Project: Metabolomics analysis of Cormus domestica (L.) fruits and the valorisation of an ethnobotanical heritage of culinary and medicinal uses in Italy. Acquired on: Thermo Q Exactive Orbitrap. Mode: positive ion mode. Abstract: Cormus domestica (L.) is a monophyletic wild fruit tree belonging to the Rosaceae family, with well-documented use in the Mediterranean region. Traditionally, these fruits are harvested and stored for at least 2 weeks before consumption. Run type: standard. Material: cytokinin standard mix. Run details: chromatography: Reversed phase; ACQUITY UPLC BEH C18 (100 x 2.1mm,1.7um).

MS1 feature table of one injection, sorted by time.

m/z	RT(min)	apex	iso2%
153.9921	13.54	3.1e5	-
143.9986	13.56	3.3e5	-
241.9536	13.56	3.1e5	-
158.0168	13.57	1.7e6	-
160.0128	13.57	1.2e6	-
105.9710	13.57	4.9e5	-
236.9901	13.57	3.3e5	-
269.2472	13.58	1.3e6	-
297.2786	13.58	1.0e6	-
133.0493	13.59	3.7e5	-
122.9292	13.60	5.6e5	-
185.9743	13.60	2.4e6	-
169.9599	13.60	2.1e6	-
130.9650	13.60	2.1e6	-
159.9616	13.60	1.7e6	-
148.9757	13.60	1.7e6	-
150.9513	13.60	1.5e6	-
171.9587	13.60	1.4e6	-
90.9765	13.60	1.4e6	-
190.9791	13.60	1.3e6	-
186.9577	13.60	1.1e6	-
166.9635	13.60	1.0e6	-
105.9628	13.60	9.6e5	-
127.0344	13.60	9.5e5	-
189.9798	13.60	8.3e5	-
162.9496	13.60	8.1e5	-
107.9597	13.60	7.2e5	-
139.9238	13.60	6.3e5	-
130.9234	13.60	5.6e5	-
104.1068	13.60	5.4e5	-
194.9747	13.60	5.4e5	-
141.9208	13.60	4.7e5	-
179.9778	13.60	4.4e5	-
107.9714	13.60	3.7e5	-
181.0017	13.60	3.5e5	-
163.9118	13.60	2.6e5	-
153.0071	13.61	2.6e5	-
98.9610	13.64	3.4e5	-
281.9180	13.66	3.3e5	-
123.9642	13.67	2.4e6	-
252.9734	13.67	1.1e6	-
127.0344	13.67	1.0e6	-
250.9713	13.67	5.8e5	-
242.8802	13.67	2.9e5	-
105.9628	13.68	6.5e5	-
161.9726	13.71	4.0e5	-
178.9634	13.71	1.9e6	-
209.9818	13.71	4.4e5	-
155.0291	13.78	5.9e5	-
182.9776	13.78	4.0e5	-
90.9765	13.78	3.1e5	-
160.9723	13.82	2.9e5	-
119.9751	13.87	3.5e5	-
148.9531	13.87	2.2e6	-
189.9798	13.87	6.0e5	-
194.9747	13.87	3.9e5	-
192.9757	13.87	3.0e5	-
145.9972	13.88	2.7e5	-
155.0291	13.89	3.3e5	-
162.9585	13.90	2.1e6	-
120.9806	13.90	2.1e6	-
176.9742	13.90	1.9e6	-
169.9600	13.90	1.3e6	-
126.9366	13.90	6.2e5	-
127.0344	13.90	4.8e5	-
146.9440	13.90	4.6e5	-
129.0300	13.90	3.4e5	-
128.9335	13.90	3.4e5	-
188.9545	13.90	3.2e5	-
148.9430	13.91	3.9e5	-
112.9574	13.91	3.1e5	-
141.9208	13.91	2.9e5	-
107.9597	13.91	3.8e5	-
160.9723	13.97	2.6e5	-
90.9765	13.98	3.6e5	-
146.9940	13.99	2.9e5	-
107.9597	14.01	2.8e5	-
159.1377	14.01	3.2e5	-
136.9530	14.07	2.4e6	-
146.9373	14.07	5.2e5	-
176.9741	14.11	3.7e5	-
125.9860	14.13	1.1e6	-
176.9738	14.13	3.0e5	-
135.9452	14.14	5.4e5	-
272.2662	14.18	6.2e5	-
300.2977	14.18	3.5e5	-
299.2942	14.20	1.5e6	-
164.9479	14.22	8.6e5	-
158.9765	14.23	3.9e5	-
153.9557	14.26	2.6e5	-
163.9400	14.29	3.0e5	-
120.9806	14.37	1.9e6	-
107.9597	14.39	3.1e5	-
120.9806	14.43	1.8e6	-
125.9861	14.48	1.6e6	-
120.9806	14.49	1.9e6	-
125.9861	14.56	1.6e6	-
125.9861	14.67	1.8e6	-
125.9861	14.72	1.8e6	-
120.9806	14.77	1.6e6	-
125.9861	14.90	1.9e6	-
125.9861	14.93	2.0e6	-
94.9551	14.95	2.6e5	-
